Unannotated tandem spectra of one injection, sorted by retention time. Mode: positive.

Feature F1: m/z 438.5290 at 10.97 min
| m/z | rel. int. |
|---|---|
| 167.145 | 289 |
| 184.892 | 255 |
| 207.968 | 283 |
| 214.252 | 316 |
| 216.920 | 283 |
| 223.887 | 305 |
| 242.284 | 444 |
| 270.319 | 266 |
| 319.319 | 272 |
| 321.860 | 283 |
| 322.877 | 305 |
| 324.884 | 300 |
| 365.898 | 283 |
| 371.161 | 999 |
| 406.099 | 277 |
| 414.784 | 277 |
| 417.394 | 261 |
| 418.843 | 266 |
| 434.996 | 327 |

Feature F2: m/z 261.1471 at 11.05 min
| m/z | rel. int. |
|---|---|
| 173.108 | 762 |
| 218.151 | 694 |
| 219.092 | 728 |
| 237.094 | 728 |
| 244.167 | 592 |
| 259.022 | 610 |
| 259.082 | 864 |
| 259.105 | 999 |

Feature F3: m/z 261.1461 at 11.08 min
| m/z | rel. int. |
|---|---|
| 95.084 | 757 |
| 180.946 | 999 |
| 187.058 | 741 |
| 209.092 | 789 |
| 215.045 | 596 |
| 216.012 | 950 |
| 218.856 | 644 |
| 259.021 | 709 |
| 259.074 | 612 |
| 259.117 | 403 |
| 259.176 | 773 |
| 259.280 | 532 |

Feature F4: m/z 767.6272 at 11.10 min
| m/z | rel. int. |
|---|---|
| 133.098 | 80 |
| 179.116 | 82 |
| 226.948 | 408 |
| 247.135 | 76 |
| 247.213 | 71 |
| 250.139 | 68 |
| 287.216 | 77 |
| 288.912 | 65 |
| 327.219 | 68 |
| 345.200 | 71 |
| 362.921 | 88 |
| 369.182 | 70 |
| 397.229 | 76 |
| 411.234 | 70 |
| 419.297 | 71 |
| 430.914 | 116 |
| 441.305 | 71 |
| 447.292 | 77 |
| 452.481 | 70 |
| 487.405 | 80 |
| 491.204 | 67 |
| 493.333 | 82 |
| 495.583 | 96 |
| 498.898 | 144 |
| 511.338 | 999 |
| 512.339 | 119 |
| 513.355 | 70 |
| 514.331 | 76 |
| 566.884 | 144 |
| 567.888 | 77 |
| 634.909 | 110 |
| 653.383 | 79 |
| 688.916 | 88 |
| 764.593 | 73 |
| 765.493 | 120 |
| 765.551 | 174 |

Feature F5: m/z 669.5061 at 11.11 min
| m/z | rel. int. |
|---|---|
| 208.105 | 338 |
| 226.949 | 949 |
| 235.126 | 281 |
| 247.132 | 260 |
| 265.953 | 288 |
| 283.261 | 387 |
| 292.959 | 281 |
| 311.294 | 549 |
| 312.290 | 436 |
| 321.855 | 295 |
| 330.235 | 281 |
| 346.856 | 317 |
| 358.198 | 274 |
| 362.926 | 394 |
| 364.938 | 401 |
| 377.210 | 274 |
| 392.247 | 359 |
| 396.195 | 288 |
| 430.908 | 711 |
| 498.890 | 338 |
| 506.590 | 331 |
| 515.864 | 274 |
| 531.396 | 281 |
| 537.921 | 317 |
| 559.434 | 267 |
| 568.414 | 288 |
| 585.240 | 317 |
| 635.412 | 359 |
| 636.396 | 345 |
| 666.414 | 288 |
| 666.475 | 352 |
| 666.986 | 535 |
| 667.397 | 999 |
| 667.460 | 281 |
| 667.695 | 317 |
| 667.958 | 303 |

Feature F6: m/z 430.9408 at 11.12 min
| m/z | rel. int. |
|---|---|
| 158.962 | 184 |
| 198.091 | 43 |
| 226.950 | 999 |
| 227.953 | 90 |
| 228.952 | 72 |
| 311.296 | 44 |
| 320.867 | 55 |
| 428.293 | 44 |
| 429.174 | 46 |
| 429.317 | 145 |
| 429.363 | 53 |

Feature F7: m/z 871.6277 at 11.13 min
| m/z | rel. int. |
|---|---|
| 202.162 | 68 |
| 226.952 | 168 |
| 227.949 | 114 |
| 243.135 | 70 |
| 280.747 | 63 |
| 292.966 | 60 |
| 336.918 | 59 |
| 341.202 | 63 |
| 345.883 | 63 |
| 362.930 | 131 |
| 364.935 | 70 |
| 399.292 | 63 |
| 430.915 | 180 |
| 439.504 | 64 |
| 441.299 | 170 |
| 455.308 | 124 |
| 456.316 | 60 |
| 469.933 | 66 |
| 492.265 | 70 |
| 533.255 | 307 |
| 534.255 | 164 |
| 535.256 | 154 |
| 566.890 | 90 |
| 567.897 | 68 |
| 576.287 | 59 |
| 592.265 | 370 |
| 593.273 | 999 |
| 593.380 | 71 |
| 594.278 | 277 |
| 595.274 | 138 |
| 701.412 | 101 |
| 735.808 | 66 |
| 740.848 | 61 |
| 805.479 | 60 |
| 846.223 | 70 |
| 869.604 | 86 |

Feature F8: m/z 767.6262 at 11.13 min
| m/z | rel. int. |
|---|---|
| 158.959 | 278 |
| 173.092 | 89 |
| 188.047 | 111 |
| 206.124 | 106 |
| 210.132 | 104 |
| 226.949 | 723 |
| 229.114 | 191 |
| 249.139 | 91 |
| 287.157 | 128 |
| 307.156 | 91 |
| 336.147 | 100 |
| 337.232 | 98 |
| 345.243 | 96 |
| 351.212 | 96 |
| 352.810 | 119 |
| 362.924 | 158 |
| 393.254 | 93 |
| 429.096 | 89 |
| 430.910 | 200 |
| 491.307 | 93 |
| 498.901 | 104 |
| 500.909 | 91 |
| 509.317 | 96 |
| 511.337 | 999 |
| 512.339 | 295 |
| 513.350 | 117 |
| 515.434 | 89 |
| 523.347 | 117 |
| 566.885 | 152 |
| 601.185 | 89 |
| 614.296 | 91 |
| 634.869 | 113 |
| 651.133 | 89 |
| 764.518 | 122 |
| 765.512 | 128 |
| 765.563 | 104 |

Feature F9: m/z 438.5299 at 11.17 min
| m/z | rel. int. |
|---|---|
| 135.005 | 518 |
| 156.142 | 482 |
| 178.987 | 418 |
| 214.253 | 445 |
| 215.257 | 391 |
| 220.101 | 400 |
| 226.948 | 491 |
| 228.873 | 427 |
| 233.111 | 491 |
| 245.063 | 400 |
| 251.041 | 400 |
| 278.096 | 427 |
| 315.161 | 527 |
| 320.866 | 609 |
| 325.182 | 409 |
| 355.125 | 400 |
| 367.183 | 409 |
| 368.954 | 600 |
| 371.169 | 999 |
| 372.038 | 400 |
| 388.890 | 436 |
| 389.173 | 482 |
| 400.121 | 400 |
| 434.199 | 400 |
| 435.253 | 609 |
| 435.345 | 663 |
| 435.440 | 409 |
| 436.272 | 445 |

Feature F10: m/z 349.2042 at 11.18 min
| m/z | rel. int. |
|---|---|
| 170.048 | 369 |
| 204.997 | 302 |
| 208.135 | 386 |
| 216.941 | 395 |
| 279.146 | 403 |
| 291.164 | 311 |
| 326.404 | 361 |
| 347.171 | 453 |
| 347.250 | 999 |
| 347.314 | 294 |

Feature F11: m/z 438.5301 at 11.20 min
| m/z | rel. int. |
|---|---|
| 121.034 | 256 |
| 156.139 | 274 |
| 159.113 | 286 |
| 173.020 | 999 |
| 174.105 | 256 |
| 186.221 | 280 |
| 202.995 | 256 |
| 214.255 | 372 |
| 226.956 | 268 |
| 243.940 | 311 |
| 254.036 | 286 |
| 260.886 | 274 |
| 265.050 | 286 |
| 275.167 | 317 |
| 285.719 | 299 |
| 287.143 | 262 |
| 318.313 | 256 |
| 322.024 | 262 |
| 329.774 | 256 |
| 353.106 | 244 |
| 353.806 | 323 |
| 363.990 | 256 |
| 370.313 | 250 |
| 371.163 | 737 |
| 371.831 | 299 |
| 380.303 | 262 |
| 383.204 | 286 |
| 386.081 | 329 |
| 386.773 | 262 |
| 435.275 | 262 |
| 436.270 | 323 |

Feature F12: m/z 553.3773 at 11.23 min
| m/z | rel. int. |
|---|---|
| 254.244 | 44 |
| 441.215 | 89 |
| 442.213 | 46 |
| 497.278 | 999 |
| 498.279 | 362 |
| 499.282 | 85 |
| 508.546 | 145 |
| 509.547 | 68 |
| 510.558 | 54 |
| 515.297 | 50 |
| 550.623 | 115 |
| 551.348 | 116 |
| 551.625 | 51 |
| 553.377 | 96 |

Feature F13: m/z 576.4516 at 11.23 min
| m/z | rel. int. |
|---|---|
| 91.888 | 55 |
| 173.024 | 56 |
| 204.814 | 60 |
| 231.085 | 65 |
| 251.046 | 298 |
| 252.051 | 58 |
| 252.873 | 60 |
| 254.061 | 62 |
| 299.144 | 58 |
| 306.891 | 70 |
| 307.108 | 443 |
| 308.112 | 142 |
| 312.323 | 56 |
| 362.158 | 70 |
| 363.172 | 588 |
| 364.175 | 261 |
| 419.234 | 233 |
| 443.936 | 56 |
| 456.411 | 70 |
| 475.294 | 999 |
| 475.420 | 58 |
| 476.299 | 290 |
| 477.299 | 130 |
| 478.297 | 55 |
| 520.351 | 932 |
| 521.356 | 296 |
| 521.819 | 69 |
| 522.359 | 95 |
| 524.710 | 58 |
| 525.253 | 55 |
| 531.360 | 59 |
| 573.391 | 86 |
| 574.387 | 73 |
| 574.481 | 138 |
| 574.554 | 58 |
| 574.827 | 73 |

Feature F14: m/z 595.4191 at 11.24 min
| m/z | rel. int. |
|---|---|
| 226.952 | 64 |
| 237.225 | 45 |
| 282.317 | 54 |
| 284.294 | 45 |
| 294.934 | 45 |
| 320.863 | 41 |
| 362.926 | 65 |
| 380.291 | 45 |
| 441.213 | 184 |
| 442.214 | 66 |
| 494.591 | 51 |
| 497.277 | 999 |
| 498.282 | 218 |
| 499.285 | 45 |
| 525.275 | 44 |
| 526.283 | 49 |
| 553.343 | 144 |
| 554.342 | 80 |
| 555.344 | 56 |
| 591.887 | 45 |

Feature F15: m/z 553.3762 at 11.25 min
| m/z | rel. int. |
|---|---|
| 226.952 | 48 |
| 441.219 | 97 |
| 497.277 | 999 |
| 498.281 | 236 |
| 499.283 | 73 |
| 508.542 | 236 |
| 509.551 | 72 |
| 538.310 | 60 |
| 550.613 | 105 |
| 551.352 | 148 |

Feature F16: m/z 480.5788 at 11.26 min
| m/z | rel. int. |
|---|---|
| 141.164 | 271 |
| 173.018 | 290 |
| 207.122 | 296 |
| 214.071 | 253 |
| 223.054 | 259 |
| 243.943 | 271 |
| 256.299 | 210 |
| 263.125 | 247 |
| 270.318 | 265 |
| 284.331 | 321 |
| 413.212 | 173 |
| 433.283 | 234 |
| 433.341 | 148 |
| 436.317 | 241 |
| 438.373 | 284 |
| 439.307 | 679 |
| 440.318 | 222 |
| 441.297 | 999 |
| 452.325 | 241 |
| 477.471 | 259 |
| 478.247 | 259 |
| 478.325 | 228 |

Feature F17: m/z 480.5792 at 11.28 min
| m/z | rel. int. |
|---|---|
| 107.950 | 451 |
| 159.080 | 719 |
| 207.876 | 419 |
| 214.252 | 558 |
| 224.939 | 419 |
| 226.944 | 397 |
| 242.285 | 505 |
| 267.010 | 419 |
| 270.312 | 376 |
| 275.173 | 505 |
| 305.167 | 408 |
| 323.189 | 441 |
| 328.348 | 397 |
| 331.228 | 483 |
| 368.231 | 505 |
| 413.268 | 376 |
| 439.316 | 999 |
| 440.325 | 730 |
| 440.399 | 451 |
| 441.307 | 473 |
| 442.834 | 387 |
| 447.074 | 387 |
| 462.066 | 537 |
| 474.868 | 483 |
| 477.311 | 494 |
| 478.288 | 312 |
| 478.347 | 451 |

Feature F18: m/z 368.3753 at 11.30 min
| m/z | rel. int. |
|---|---|
| 111.043 | 55 |
| 123.079 | 53 |
| 151.942 | 49 |
| 176.783 | 60 |
| 215.022 | 43 |
| 217.119 | 51 |
| 245.116 | 45 |
| 252.874 | 189 |
| 253.884 | 48 |
| 258.951 | 44 |
| 275.014 | 42 |
| 281.849 | 50 |
| 282.315 | 999 |
| 283.315 | 105 |
| 284.311 | 80 |
| 298.310 | 71 |
| 301.172 | 47 |
| 308.334 | 234 |
| 309.333 | 157 |
| 309.886 | 43 |
| 312.320 | 59 |
| 319.169 | 44 |
| 321.874 | 42 |
| 324.320 | 71 |
| 325.106 | 44 |
| 326.241 | 64 |
| 326.340 | 692 |
| 327.339 | 232 |
| 328.342 | 43 |
| 344.774 | 58 |
| 352.164 | 45 |
| 362.419 | 47 |
| 366.131 | 45 |
| 366.831 | 47 |

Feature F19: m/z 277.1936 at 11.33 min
| m/z | rel. int. |
|---|---|
| 126.084 | 214 |
| 165.055 | 181 |
| 165.085 | 200 |
| 167.859 | 209 |
| 169.107 | 219 |
| 177.989 | 205 |
| 211.172 | 176 |
| 212.014 | 209 |
| 222.133 | 219 |
| 223.084 | 200 |
| 233.163 | 357 |
| 235.096 | 200 |
| 236.047 | 271 |
| 237.109 | 176 |
| 275.109 | 999 |
| 275.166 | 171 |

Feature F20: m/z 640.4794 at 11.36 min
| m/z | rel. int. |
|---|---|
| 191.144 | 513 |
| 200.857 | 460 |
| 213.170 | 526 |
| 226.952 | 460 |
| 254.290 | 697 |
| 283.258 | 486 |
| 293.226 | 513 |
| 299.093 | 486 |
| 316.317 | 539 |
| 337.269 | 579 |
| 338.334 | 618 |
| 356.360 | 539 |
| 371.159 | 486 |
| 405.922 | 579 |
| 430.933 | 526 |
| 460.229 | 644 |
| 471.414 | 592 |
| 507.136 | 999 |
| 513.391 | 920 |
| 569.315 | 565 |
| 569.362 | 460 |
| 570.320 | 644 |
| 576.446 | 552 |
| 591.277 | 605 |
| 606.393 | 644 |
| 608.371 | 539 |
| 620.667 | 513 |
| 622.438 | 513 |
| 632.949 | 473 |
| 636.469 | 486 |
| 637.303 | 473 |
| 637.461 | 592 |
| 637.680 | 579 |
| 637.950 | 828 |
| 638.494 | 526 |
| 638.672 | 973 |

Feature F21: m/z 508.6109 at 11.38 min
| m/z | rel. int. |
|---|---|
| 67.009 | 683 |
| 102.089 | 493 |
| 158.073 | 607 |
| 160.029 | 784 |
| 200.959 | 620 |
| 206.991 | 645 |
| 212.067 | 658 |
| 254.250 | 784 |
| 256.260 | 935 |
| 256.295 | 493 |
| 257.311 | 620 |
| 270.311 | 531 |
| 284.292 | 696 |
| 352.348 | 544 |
| 380.408 | 480 |
| 389.334 | 620 |
| 419.223 | 480 |
| 428.734 | 720 |
| 429.411 | 480 |
| 435.237 | 519 |
| 436.243 | 506 |
| 437.227 | 620 |
| 439.143 | 519 |
| 441.303 | 493 |
| 443.313 | 544 |
| 453.779 | 531 |
| 458.732 | 670 |
| 461.238 | 493 |
| 469.329 | 620 |
| 470.322 | 556 |
| 492.541 | 708 |
| 496.382 | 569 |
| 505.304 | 506 |
| 505.344 | 582 |
| 506.331 | 809 |
| 506.566 | 999 |

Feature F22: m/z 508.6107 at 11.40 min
| m/z | rel. int. |
|---|---|
| 110.062 | 391 |
| 146.114 | 432 |
| 147.999 | 401 |
| 150.091 | 567 |
| 155.067 | 412 |
| 164.105 | 401 |
| 200.951 | 381 |
| 226.255 | 628 |
| 226.947 | 453 |
| 240.030 | 505 |
| 252.867 | 536 |
| 254.278 | 587 |
| 256.262 | 711 |
| 256.309 | 422 |
| 259.093 | 453 |
| 270.309 | 567 |
| 272.322 | 391 |
| 306.888 | 453 |
| 366.897 | 412 |
| 371.164 | 999 |
| 371.260 | 453 |
| 372.154 | 391 |
| 403.432 | 494 |
| 406.167 | 401 |
| 440.146 | 494 |
| 441.174 | 463 |
| 441.293 | 793 |
| 442.304 | 515 |
| 452.482 | 484 |
| 466.468 | 443 |
| 469.325 | 422 |
| 478.677 | 391 |
| 505.514 | 381 |
| 506.391 | 453 |
| 506.562 | 401 |
| 506.620 | 546 |

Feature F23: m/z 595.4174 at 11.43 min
| m/z | rel. int. |
|---|---|
| 127.034 | 422 |
| 147.114 | 453 |
| 158.963 | 381 |
| 171.064 | 402 |
| 201.109 | 566 |
| 217.099 | 443 |
| 226.950 | 999 |
| 227.959 | 360 |
| 252.886 | 597 |
| 256.963 | 422 |
| 266.286 | 546 |
| 284.291 | 360 |
| 294.035 | 432 |
| 294.942 | 484 |
| 296.261 | 371 |
| 312.317 | 371 |
| 331.173 | 463 |
| 340.222 | 402 |
| 357.154 | 371 |
| 362.925 | 608 |
| 430.922 | 536 |
| 445.163 | 402 |
| 447.328 | 360 |
| 456.843 | 536 |
| 457.169 | 402 |
| 458.877 | 556 |
| 487.188 | 402 |
| 492.536 | 443 |
| 493.557 | 453 |
| 494.561 | 690 |
| 526.296 | 865 |
| 578.341 | 360 |
| 578.633 | 402 |
| 592.353 | 453 |
| 593.358 | 350 |
| 593.696 | 463 |

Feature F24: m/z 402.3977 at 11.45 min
| m/z | rel. int. |
|---|---|
| 104.952 | 226 |
| 132.072 | 277 |
| 133.081 | 258 |
| 150.089 | 999 |
| 158.968 | 277 |
| 226.946 | 271 |
| 265.958 | 271 |
| 266.978 | 238 |
| 283.258 | 284 |
| 287.127 | 348 |
| 311.283 | 238 |
| 337.123 | 271 |
| 359.870 | 374 |
| 399.309 | 322 |
| 400.240 | 290 |
| 400.272 | 232 |
| 400.301 | 206 |

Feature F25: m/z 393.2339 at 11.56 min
| m/z | rel. int. |
|---|---|
| 123.957 | 263 |
| 158.967 | 228 |
| 165.009 | 257 |
| 205.080 | 240 |
| 226.954 | 999 |
| 227.085 | 240 |
| 345.270 | 304 |
| 352.815 | 257 |
| 390.359 | 275 |
| 391.195 | 625 |
| 391.261 | 199 |

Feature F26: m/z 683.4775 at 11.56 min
| m/z | rel. int. |
|---|---|
| 163.140 | 518 |
| 187.034 | 386 |
| 201.128 | 386 |
| 226.945 | 575 |
| 273.255 | 377 |
| 302.217 | 415 |
| 349.171 | 311 |
| 349.265 | 339 |
| 362.925 | 283 |
| 363.933 | 368 |
| 375.745 | 471 |
| 379.923 | 368 |
| 381.262 | 396 |
| 401.292 | 368 |
| 408.951 | 339 |
| 413.937 | 443 |
| 429.282 | 594 |
| 430.912 | 405 |
| 434.739 | 330 |
| 439.153 | 405 |
| 447.896 | 339 |
| 475.572 | 339 |
| 479.853 | 386 |
| 498.904 | 434 |
| 506.373 | 405 |
| 611.302 | 424 |
| 613.323 | 999 |
| 614.341 | 226 |
| 619.507 | 396 |
| 623.621 | 330 |
| 636.530 | 462 |
| 638.475 | 349 |
| 641.471 | 339 |
| 679.539 | 358 |
| 680.469 | 321 |
| 681.428 | 245 |

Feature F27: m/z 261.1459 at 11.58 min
| m/z | rel. int. |
|---|---|
| 259.076 | 812 |
| 259.109 | 999 |

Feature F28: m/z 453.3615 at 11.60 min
| m/z | rel. int. |
|---|---|
| 68.957 | 51 |
| 121.083 | 62 |
| 121.100 | 55 |
| 139.033 | 61 |
| 154.837 | 49 |
| 172.810 | 62 |
| 187.035 | 999 |
| 188.037 | 150 |
| 205.045 | 51 |
| 226.948 | 50 |
| 228.276 | 59 |
| 237.232 | 68 |
| 252.874 | 90 |
| 259.039 | 51 |
| 260.990 | 48 |
| 261.025 | 58 |
| 269.760 | 48 |
| 284.815 | 55 |
| 284.956 | 51 |
| 287.134 | 52 |
| 317.130 | 67 |
| 343.387 | 53 |
| 362.159 | 53 |
| 369.215 | 53 |
| 384.191 | 53 |
| 384.234 | 48 |
| 385.178 | 83 |
| 386.982 | 49 |
| 391.124 | 58 |
| 419.256 | 73 |
| 450.359 | 49 |
| 450.745 | 56 |
| 451.221 | 112 |
| 451.262 | 53 |
| 451.323 | 85 |
| 451.510 | 51 |

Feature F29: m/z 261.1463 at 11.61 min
| m/z | rel. int. |
|---|---|
| 148.084 | 636 |
| 158.830 | 654 |
| 195.148 | 817 |
| 202.866 | 654 |
| 231.120 | 654 |
| 250.097 | 817 |
| 259.051 | 836 |
| 259.077 | 999 |
| 259.120 | 618 |
| 259.283 | 654 |

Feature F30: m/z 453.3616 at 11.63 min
| m/z | rel. int. |
|---|---|
| 187.037 | 999 |
| 188.040 | 98 |
| 226.953 | 56 |
| 451.223 | 49 |
| 451.299 | 45 |
| 451.368 | 42 |

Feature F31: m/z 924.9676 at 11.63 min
| m/z | rel. int. |
|---|---|
| 158.957 | 51 |
| 197.110 | 57 |
| 223.094 | 55 |
| 223.171 | 58 |
| 229.010 | 49 |
| 235.119 | 51 |
| 268.226 | 50 |
| 281.063 | 48 |
| 291.213 | 47 |
| 323.241 | 48 |
| 354.223 | 57 |
| 362.920 | 48 |
| 393.264 | 51 |
| 425.133 | 48 |
| 450.919 | 52 |
| 483.410 | 50 |
| 484.842 | 55 |
| 494.566 | 999 |
| 495.572 | 305 |
| 496.568 | 80 |
| 560.306 | 47 |
| 570.452 | 48 |
| 585.140 | 52 |
| 641.539 | 51 |
| 652.331 | 49 |
| 660.153 | 54 |
| 683.277 | 71 |
| 692.757 | 55 |
| 705.144 | 48 |
| 717.533 | 47 |
| 763.549 | 51 |
| 859.528 | 50 |
| 878.542 | 50 |
| 921.632 | 66 |
| 922.024 | 87 |
| 922.437 | 47 |

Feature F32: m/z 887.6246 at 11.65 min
| m/z | rel. int. |
|---|---|
| 199.115 | 53 |
| 226.954 | 163 |
| 430.909 | 84 |
| 453.332 | 84 |
| 454.336 | 76 |
| 494.564 | 77 |
| 495.559 | 66 |
| 498.895 | 63 |
| 515.247 | 75 |
| 521.256 | 85 |
| 531.241 | 182 |
| 532.252 | 148 |
| 535.238 | 73 |
| 536.243 | 69 |
| 539.254 | 54 |
| 548.230 | 133 |
| 549.251 | 317 |
| 550.245 | 119 |
| 551.261 | 73 |
| 559.236 | 267 |
| 560.249 | 108 |
| 590.250 | 90 |
| 591.261 | 999 |
| 592.262 | 460 |
| 593.263 | 101 |
| 608.259 | 190 |
| 609.269 | 407 |
| 610.274 | 205 |
| 611.277 | 74 |
| 612.274 | 58 |
| 815.519 | 56 |
| 869.559 | 161 |
| 870.567 | 137 |
| 871.572 | 92 |
| 885.321 | 65 |
| 885.609 | 67 |

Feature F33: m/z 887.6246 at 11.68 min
| m/z | rel. int. |
|---|---|
| 226.952 | 110 |
| 362.923 | 74 |
| 430.904 | 111 |
| 453.342 | 62 |
| 494.559 | 151 |
| 503.245 | 94 |
| 515.248 | 80 |
| 519.291 | 58 |
| 531.242 | 440 |
| 532.245 | 100 |
| 541.227 | 60 |
| 549.250 | 274 |
| 550.249 | 114 |
| 558.223 | 58 |
| 559.231 | 495 |
| 560.233 | 122 |
| 577.259 | 59 |
| 590.254 | 61 |
| 591.261 | 999 |
| 592.266 | 642 |
| 593.268 | 152 |
| 594.258 | 75 |
| 608.263 | 218 |
| 609.266 | 504 |
| 610.275 | 302 |
| 611.274 | 173 |
| 624.854 | 63 |
| 652.924 | 67 |
| 869.555 | 136 |
| 870.564 | 158 |
| 871.558 | 79 |
| 872.583 | 59 |
| 883.558 | 60 |
| 884.784 | 59 |
| 885.587 | 61 |
| 885.858 | 66 |

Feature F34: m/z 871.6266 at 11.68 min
| m/z | rel. int. |
|---|---|
| 140.107 | 132 |
| 183.119 | 132 |
| 217.128 | 129 |
| 226.951 | 812 |
| 277.115 | 123 |
| 300.154 | 111 |
| 345.203 | 114 |
| 362.919 | 173 |
| 438.186 | 114 |
| 439.349 | 167 |
| 452.528 | 182 |
| 490.925 | 126 |
| 494.557 | 149 |
| 516.270 | 126 |
| 518.280 | 135 |
| 533.247 | 486 |
| 534.257 | 249 |
| 553.513 | 123 |
| 561.240 | 111 |
| 563.432 | 126 |
| 566.884 | 305 |
| 588.469 | 129 |
| 592.265 | 299 |
| 593.276 | 999 |
| 594.275 | 296 |
| 595.272 | 214 |
| 598.827 | 117 |
| 600.899 | 117 |
| 616.593 | 114 |
| 632.359 | 129 |
| 698.834 | 120 |
| 735.621 | 126 |
| 737.360 | 120 |
| 802.592 | 120 |
| 868.670 | 114 |
| 869.573 | 138 |

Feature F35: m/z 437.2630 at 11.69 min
| m/z | rel. int. |
|---|---|
| 95.901 | 354 |
| 186.216 | 305 |
| 212.975 | 255 |
| 270.315 | 383 |
| 301.166 | 298 |
| 340.182 | 248 |
| 371.158 | 999 |
| 372.177 | 276 |
| 374.265 | 354 |
| 397.061 | 404 |
| 413.015 | 298 |
| 421.843 | 276 |
| 434.284 | 305 |
| 434.349 | 290 |
| 435.212 | 283 |
| 435.303 | 212 |

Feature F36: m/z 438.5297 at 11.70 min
| m/z | rel. int. |
|---|---|
| 161.055 | 579 |
| 173.080 | 521 |
| 204.055 | 608 |
| 225.164 | 521 |
| 242.283 | 695 |
| 263.151 | 550 |
| 301.172 | 666 |
| 331.809 | 652 |
| 371.154 | 999 |
| 408.473 | 550 |
| 411.209 | 550 |
| 436.122 | 536 |
| 436.349 | 565 |

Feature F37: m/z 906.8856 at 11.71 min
| m/z | rel. int. |
|---|---|
| 158.961 | 169 |
| 226.949 | 865 |
| 227.958 | 155 |
| 294.932 | 186 |
| 362.924 | 200 |
| 413.261 | 115 |
| 430.915 | 212 |
| 494.557 | 115 |
| 498.353 | 136 |
| 498.902 | 155 |
| 537.226 | 388 |
| 538.230 | 320 |
| 543.285 | 153 |
| 555.234 | 522 |
| 556.233 | 303 |
| 566.267 | 120 |
| 569.241 | 174 |
| 576.275 | 136 |
| 581.216 | 416 |
| 582.221 | 160 |
| 587.264 | 395 |
| 589.261 | 183 |
| 602.295 | 169 |
| 606.244 | 120 |
| 613.240 | 339 |
| 614.242 | 155 |
| 631.251 | 999 |
| 632.260 | 329 |
| 633.257 | 125 |
| 661.295 | 193 |
| 662.307 | 195 |
| 702.868 | 291 |
| 753.559 | 146 |
| 770.861 | 193 |
| 903.570 | 186 |
| 904.571 | 136 |

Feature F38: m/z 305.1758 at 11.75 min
| m/z | rel. int. |
|---|---|
| 201.024 | 610 |
| 231.086 | 505 |
| 286.233 | 431 |
| 303.105 | 610 |
| 303.156 | 999 |

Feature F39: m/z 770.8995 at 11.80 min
| m/z | rel. int. |
|---|---|
| 159.001 | 238 |
| 189.171 | 81 |
| 189.206 | 108 |
| 196.218 | 114 |
| 227.004 | 999 |
| 233.143 | 95 |
| 255.225 | 77 |
| 263.179 | 81 |
| 266.021 | 101 |
| 295.008 | 84 |
| 313.243 | 97 |
| 363.010 | 343 |
| 364.016 | 95 |
| 366.390 | 90 |
| 381.287 | 112 |
| 411.412 | 81 |
| 431.015 | 167 |
| 432.020 | 81 |
| 473.054 | 84 |
| 479.427 | 117 |
| 495.534 | 97 |
| 495.687 | 110 |
| 499.022 | 290 |
| 515.344 | 95 |
| 516.456 | 97 |
| 567.033 | 213 |
| 567.946 | 92 |
| 568.126 | 92 |
| 599.672 | 101 |
| 611.600 | 86 |
| 635.037 | 99 |
| 701.551 | 86 |
| 703.619 | 81 |
| 768.732 | 88 |
| 768.777 | 161 |
| 768.964 | 79 |

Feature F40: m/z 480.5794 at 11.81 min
| m/z | rel. int. |
|---|---|
| 155.144 | 252 |
| 343.207 | 272 |
| 345.216 | 354 |
| 365.061 | 258 |
| 413.024 | 265 |
| 436.198 | 299 |
| 441.404 | 999 |
| 442.394 | 211 |
| 450.349 | 252 |
| 476.572 | 258 |
| 478.273 | 313 |

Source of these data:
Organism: Cyanobacteria
Mass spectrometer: maXis
Preparation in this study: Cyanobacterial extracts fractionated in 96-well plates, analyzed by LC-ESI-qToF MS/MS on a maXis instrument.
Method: LC-ESI-qToF MS/MS, maXis
Study: Cyanobacteria
